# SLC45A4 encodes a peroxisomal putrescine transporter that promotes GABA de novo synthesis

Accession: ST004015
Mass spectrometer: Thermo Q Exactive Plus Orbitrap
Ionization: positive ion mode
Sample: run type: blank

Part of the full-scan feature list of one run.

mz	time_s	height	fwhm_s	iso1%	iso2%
245.067	398	3.6e4	5	-	-
224.979	398	3.5e4	5	-	-
447.985	398	2.9e4	7	-	-
322.005	398	1.7e5	22	-	-
480.978	398	1.2e5	31	29	-
146.019	398	1.1e5	7	-	-
350.018	398	7.7e4	14	-	-
233.078	398	6.7e4	15	-	-
337.104	398	5.5e4	15	-	-
299.110	398	4.8e4	15	-	-
323.002	398	4.5e4	6	-	-
339.970	398	3.9e4	5	-	-
183.011	398	3.9e4	10	-	-
109.076	398	3.3e4	4	-	-
95.061	398	3.2e4	3	-	-
331.208	398	3.0e4	2	-	-
354.284	398	2.9e4	3	-	-
337.983	398	6.8e4	27	-	-
398.989	398	5.2e4	21	-	-
263.031	398	3.8e4	7	-	-
441.999	398	3.2e4	6	-	-
179.067	398	3.0e4	7	-	-
389.015	399	4.6e4	6	-	-
76.076	399	3.3e4	6	-	-
266.196	399	3.1e4	7	-	-
273.167	399	1.3e5	10	-	-
146.165	399	8.4e4	36	-	-
225.997	399	8.0e4	14	-	-
169.126	399	3.3e4	6	-	-
366.013	399	4.6e4	15	-	-
309.282	399	3.3e4	5	-	-
147.113	399	3.1e4	2	-	-
144.102	399	3.0e4	2	-	-
323.991	399	3.0e4	3	-	-
324.274	400	4.4e4	372	-	-
279.101	400	3.3e4	8	-	-
166.122	400	3.0e4	7	-	-
224.128	400	3.5e4	6	-	-
312.022	400	3.0e4	4	-	-
306.028	400	5.7e4	17	-	-
126.103	400	3.5e4	7	-	-
177.148	400	3.4e4	9	-	-
133.086	401	3.8e4	23	-	-
98.060	401	3.3e4	3	-	-
237.028	401	3.3e4	4	-	-
339.970	401	3.9e4	4	-	-
384.011	401	3.3e4	6	-	-
380.254	401	3.1e4	5	-	-
208.180	401	3.7e4	7	-	-
101.116	401	3.3e4	3	-	-
186.148	401	3.1e4	5	-	-
180.138	402	3.4e4	3	-	-
228.159	402	3.3e4	5	-	-
118.065	402	3.1e4	5	-	-
208.081	402	4.2e4	18	-	-
155.106	402	3.1e4	3	-	-
238.165	402	3.1e4	9	-	-
232.169	402	3.0e4	4	-	-
328.000	403	4.1e4	4	-	-
205.998	403	3.6e4	21	-	-
169.133	403	3.5e4	3	-	-
263.031	403	3.3e4	2	-	-
354.284	403	3.1e4	3	-	-
181.133	403	2.9e4	4	-	-
135.121	403	3.5e4	2	-	-
217.106	404	9.1e4	4	-	-
165.965	404	3.1e4	5	-	-
340.004	404	2.9e4	2	-	-
147.113	404	3.1e4	10	-	-
185.164	404	3.1e4	4	-	-
313.018	405	2.9e4	4	-	-
196.181	405	3.0e4	2	-	-
295.157	405	3.3e4	8	-	-
266.955	405	3.1e4	4	-	-
182.992	406	3.6e4	13	-	-
180.951	406	3.6e4	13	-	-
180.138	406	3.5e4	7	-	-
132.077	406	1.5e5	9	-	-
241.017	406	5.2e4	3	-	-
286.248	406	4.2e4	8	-	-
160.133	407	3.6e4	23	-	-
368.264	407	3.3e4	5	-	-
438.968	407	4.6e4	25	-	-
240.144	407	3.7e4	7	-	-
243.083	407	3.4e4	5	-	-
384.011	407	3.2e4	4	-	-
401.206	407	5.2e4	58	-	-
267.030	407	3.7e4	14	-	-
181.169	407	3.6e4	7	-	-
340.004	407	3.0e4	3	-	-
180.996	408	5.8e4	6	-	-
355.981	408	4.7e4	27	-	-
223.096	408	3.3e4	4	-	-
73.077	408	3.2e4	10	-	-
444.379	408	4.2e4	28	-	-
184.133	408	3.3e4	9	-	-
196.181	408	2.9e4	3	-	-
238.165	408	3.0e4	2	-	-
443.960	408	3.0e4	4	-	-
142.086	408	3.0e4	7	-	-
127.123	409	1.3e5	23	-	-
157.050	409	3.5e4	10	-	-
245.068	409	3.3e4	8	-	-
142.006	409	3.1e4	2	-	-
228.159	409	3.2e4	6	-	-
130.123	409	2.9e4	2	-	-
312.022	409	3.6e4	15	-	-
246.074	409	3.5e4	8	-	-
481.028	409	3.3e4	21	-	-
167.107	409	3.1e4	2	-	-
177.148	410	3.8e4	12	-	-
266.196	410	3.6e4	10	-	-
197.128	410	3.3e4	7	-	-
158.165	410	2.9e4	3	-	-
101.116	410	4.0e4	14	-	-
341.012	410	3.7e4	14	-	-
82.053	410	3.4e4	4	-	-
237.979	410	3.3e4	15	-	-
98.060	410	3.2e4	7	-	-
180.951	410	3.7e4	2	-	-
232.169	410	3.7e4	5	-	-
286.248	410	3.2e4	6	-	-
166.122	410	3.2e4	3	-	-
207.993	411	4.2e4	26	-	-
182.138	411	3.8e4	27	-	-
224.128	411	3.7e4	7	-	-
169.126	411	3.7e4	10	-	-
241.017	411	5.8e4	4	-	-
273.189	411	3.6e4	17	-	-
75.056	411	3.1e4	6	-	-
84.081	412	4.0e4	36	-	-
298.986	412	7.5e4	36	-	-
144.102	412	4.0e4	5	-	-
208.169	412	3.6e4	13	-	-
115.076	412	3.0e4	6	-	-
181.105	412	3.8e4	18	-	-
257.960	412	3.3e4	8	-	-
266.955	412	3.2e4	5	-	-
441.999	413	3.8e4	15	-	-
291.252	413	3.3e4	5	-	-
140.986	413	3.3e4	9	-	-
523.971	413	3.0e4	2	-	-
181.133	413	3.7e4	9	-	-
293.195	413	3.2e4	2	-	-
425.026	413	4.0e4	28	-	-
95.061	413	3.0e4	2	-	-
500.023	413	3.0e4	3	-	-
309.282	414	3.1e4	3	-	-
118.065	414	3.2e4	9	-	-
243.083	414	3.0e4	4	-	-
194.117	414	1.3e5	368	-	-
184.133	414	3.4e4	4	-	-
313.018	414	3.2e4	3	-	-
237.028	415	3.8e4	22	-	-
352.305	415	3.8e4	10	-	-
340.004	415	3.6e4	6	-	-
90.055	415	3.5e4	9	-	-
225.038	415	3.5e4	7	-	-
158.165	415	4.0e4	5	-	-
458.996	416	3.1e4	6	-	-
257.191	416	3.5e4	3	-	-
328.977	416	3.2e4	8	-	-
398.989	416	3.4e4	9	-	-
344.955	416	3.4e4	6	-	-
254.996	417	1.0e5	89	-	-
306.263	417	3.7e4	4	-	-
182.138	417	3.7e4	3	-	-
186.149	417	3.6e4	12	-	-
228.159	417	3.7e4	7	-	-
181.169	417	3.1e4	3	-	-
300.973	417	3.0e4	3	-	-
209.153	417	3.4e4	6	-	-
135.121	417	3.1e4	13	-	-
213.970	418	6.7e4	82	-	-
75.056	418	4.2e4	57	-	-
273.189	418	4.1e4	6	-	-
245.067	418	3.0e4	6	-	-
291.252	418	3.9e4	4	-	-
266.955	418	3.3e4	6	-	-
342.976	419	1.7e5	79	-	-
159.970	419	3.4e4	10	-	-
266.196	419	3.3e4	4	-	-
187.046	419	3.2e4	3	-	-
214.953	419	4.7e4	21	-	-
165.965	419	3.2e4	5	-	-
208.180	420	4.0e4	56	-	-
170.129	420	3.6e4	71	-	-
313.017	420	3.1e4	2	-	-
266.052	420	4.5e4	26	-	-
257.959	420	3.1e4	3	-	-
278.131	420	3.6e4	6	-	-
279.101	420	3.1e4	4	-	-
210.196	420	3.0e4	4	-	-
146.092	421	7.2e4	11	-	-
344.032	421	3.4e4	8	-	-
292.284	421	3.4e4	18	-	-
165.091	421	3.1e4	4	-	-
257.192	421	3.0e4	2	-	-
157.050	421	3.1e4	3	-	-
126.103	421	4.0e4	24	-	-
246.074	421	3.6e4	15	-	-
240.144	422	4.2e4	9	-	-
109.076	422	3.6e4	12	-	-
180.951	422	3.5e4	10	-	-
438.968	422	3.2e4	57	-	-
238.180	423	3.4e4	68	-	-
141.102	423	3.9e4	302	-	-
179.067	423	3.0e4	4	-	-
255.100	424	3.3e4	7	-	-
95.061	424	3.0e4	4	-	-
162.112	424	8.0e4	10	-	-
246.064	424	3.7e4	8	-	-
98.072	424	3.6e4	234	-	-
143.081	424	4.2e4	146	-	-
144.102	424	3.8e4	689	-	-
112.087	424	3.6e4	17	-	-
238.165	424	3.6e4	132	-	-
301.949	425	7.9e4	70	-	-
211.012	425	7.2e4	43	-	-
129.066	425	4.0e4	13	-	-
267.031	425	3.6e4	17	-	-
344.955	425	3.1e4	6	-	-
340.004	425	3.1e4	7	-	-
414.952	425	2.9e4	3	-	-
240.020	425	5.0e4	35	-	-
241.016	425	4.8e4	137	-	-
292.284	425	4.5e4	48	-	-
481.028	425	3.5e4	2	-	-
223.096	425	3.4e4	6	-	-
92.071	425	1.7e5	63	-	-
76.076	425	4.8e4	32	-	-
240.144	425	3.4e4	126	-	-
459.938	426	3.7e4	22	-	-
109.076	426	3.6e4	2	-	-
273.189	426	3.6e4	5	-	-
122.547	427	3.5e4	8	-	-
188.092	427	5.2e4	83	-	-
133.086	427	5.0e4	53	-	-
128.071	427	4.7e4	28	-	-
111.056	427	4.6e4	107	-	-
243.083	427	3.4e4	13	-	-
147.113	427	3.0e4	3	-	-
138.055	427	3.4e4	26	-	-
166.107	428	5.8e4	66	-	-
103.087	429	3.6e4	9	-	-
210.133	429	4.6e4	118	-	-
141.066	429	4.5e4	56	-	-
232.169	429	4.4e4	48	-	-
89.108	430	1.4e5	161	-	-
266.196	430	4.0e4	279	-	-
291.252	430	3.9e4	346	-	-
198.149	430	3.2e4	36	-	-
245.112	430	3.2e4	6	-	-
98.060	431	3.8e4	116	-	-
142.086	431	3.7e4	253	-	-
198.185	431	5.4e4	99	-	-
183.102	431	3.5e4	92	-	-
186.185	431	3.2e4	4	-	-
171.101	431	3.1e4	27	-	-
380.254	431	4.0e4	86	-	-
204.123	431	3.5e4	35	-	-
230.175	431	3.0e4	51	-	-
169.126	432	4.0e4	117	-	-
157.050	432	3.6e4	79	-	-
152.071	432	3.4e4	43	-	-
154.086	432	2.9e4	4	-	-
228.123	432	3.7e4	43	-	-
296.957	432	3.7e4	62	-	-
141.091	432	3.5e4	63	-	-
160.097	432	3.3e4	37	-	-
259.154	432	3.3e4	82	-	-
214.180	432	3.2e4	75	-	-
83.050	433	3.2e4	72	-	-
184.097	433	3.0e4	20	-	-
153.091	433	3.0e4	48	-	-
164.079	433	4.8e4	106	-	-
295.158	433	4.2e4	99	-	-
155.106	433	4.1e4	125	-	-
88.051	433	3.8e4	66	-	-
171.112	433	3.7e4	30	-	-
117.066	433	4.6e4	28	-	-
207.081	433	4.5e4	7	-	-
173.128	433	4.2e4	251	-	-
218.139	433	3.9e4	87	-	-
126.103	433	3.7e4	11	-	-
132.102	434	1.6e5	16	-	-
109.076	434	3.0e4	55	-	-
174.112	434	5.2e4	180	-	-
180.102	434	3.4e4	27	-	-
389.215	435	3.0e4	22	-	-
420.970	435	4.2e4	66	-	-
210.196	435	3.3e4	42	-	-
388.211	436	1.1e5	32	-	-
165.091	436	3.4e4	40	-	-
407.283	437	7.4e4	25	-	-
273.189	437	3.7e4	110	-	-
196.181	437	3.4e4	12	-	-
262.165	437	4.0e4	30	-	-
131.082	437	3.3e4	13	-	-
284.185	437	1.4e5	38	-	-
431.384	437	5.7e4	26	-	-
273.253	437	4.5e4	26	-	-
309.283	438	3.3e4	115	-	-
247.093	438	3.3e4	34	-	-
166.122	438	3.1e4	80	-	-
109.101	438	3.0e4	26	-	-
184.133	438	3.9e4	116	-	-
368.264	438	3.4e4	80	-	-
96.081	439	3.6e4	37	-	-
211.173	439	3.2e4	103	-	-
324.216	439	3.0e4	16	-	-
101.079	439	4.5e4	112	-	-
185.164	439	3.4e4	24	-	-
278.131	439	3.3e4	76	-	-
115.076	440	3.8e4	119	-	-
95.086	440	3.1e4	28	-	-
197.128	440	3.9e4	129	-	-
120.066	440	3.8e4	55	-	-
129.066	440	3.1e4	6	-	-
322.186	441	9.2e4	42	-	-
358.200	441	3.7e4	34	-	-
216.159	441	3.2e4	23	-	-
160.133	441	3.8e4	102	-	-
331.002	441	2.9e4	24	-	-
258.170	441	4.1e4	371	-	-
194.102	441	3.8e4	30	-	-
185.117	441	3.7e4	103	-	-
280.175	441	3.3e4	60	-	-
198.112	441	3.1e4	28	-	-
436.342	442	6.1e4	23	-	-
159.149	442	4.8e4	165	-	-
233.078	442	4.8e4	83	-	-
156.150	442	4.6e4	88	-	-
416.373	443	4.2e4	31	-	-
90.055	443	3.9e4	108	-	-
158.165	443	3.6e4	49	-	-
200.164	443	3.2e4	44	-	-
144.077	444	3.9e4	28	-	-
203.091	444	3.4e4	74	-	-
202.144	444	4.7e4	77	-	-
209.153	444	4.1e4	78	-	-
286.201	444	2.9e4	4	-	-
383.203	445	1.6e5	57	-	-
355.981	445	3.1e4	15	-	-
122.547	445	3.2e4	11	-	-
337.104	446	5.9e4	63	-	-
365.135	446	4.8e4	62	-	-
128.954	446	3.2e4	15	-	-
344.157	446	5.1e4	115	-	-
166.048	447	3.1e4	2	-	-
338.341	447	6.8e4	29	-	-
89.035	447	2.9e4	4	-	-
101.116	448	3.8e4	403	-	-
310.201	448	3.3e4	77	-	-
234.170	448	3.0e4	22	-	-
384.207	448	3.4e4	26	-	-
130.123	448	3.0e4	77	-	-
264.180	450	3.3e4	26	-	-
224.979	450	4.2e4	78	-	-
299.110	451	3.2e4	55	-	-
118.065	453	3.9e4	298	-	-
255.100	453	8.1e4	8	-	-
172.170	453	3.2e4	107	-	-
280.953	454	6.4e4	154	-	-
207.081	454	4.3e4	10	-	-
306.263	454	3.7e4	86	-	-
296.206	454	3.7e4	93	-	-
200.034	455	3.3e4	3	-	-
282.932	456	6.6e4	61	-	-
367.238	460	3.0e4	73	-	-
279.919	462	4.7e4	56	-	-
130.050	463	4.1e4	17	-	-
166.048	463	3.3e4	3	-	-
286.248	464	8.7e4	67	-	-
207.081	464	3.8e4	3	-	-
147.076	465	1.7e5	16	-	-
154.102	465	1.5e5	14	-	-
449.337	465	6.5e4	112	-	-
342.238	466	3.8e4	117	-	-
223.096	466	2.9e4	54	-	-
122.547	471	3.2e4	55	-	-
80.050	471	3.1e4	90	-	-
224.128	475	3.8e4	194	-	-
200.034	481	3.2e4	2	-	-
208.169	483	3.9e4	121	-	-
179.074	483	1.8e5	9	-	-
171.112	485	3.0e4	36	-	-
209.052	486	3.3e4	77	-	-
208.181	486	2.9e4	17	-	-
156.150	487	3.2e4	44	-	-
200.034	487	3.1e4	6	-	-
207.081	490	4.4e4	26	-	-
178.035	491	2.9e4	57	-	-
82.053	491	3.2e4	83	-	-
197.008	496	1.5e5	67	-	-
305.974	496	3.0e4	20	-	-
373.175	496	6.3e4	89	-	-
284.987	496	4.4e4	91	-	-
445.383	496	3.5e4	90	-	-
335.181	497	8.2e4	68	-	-
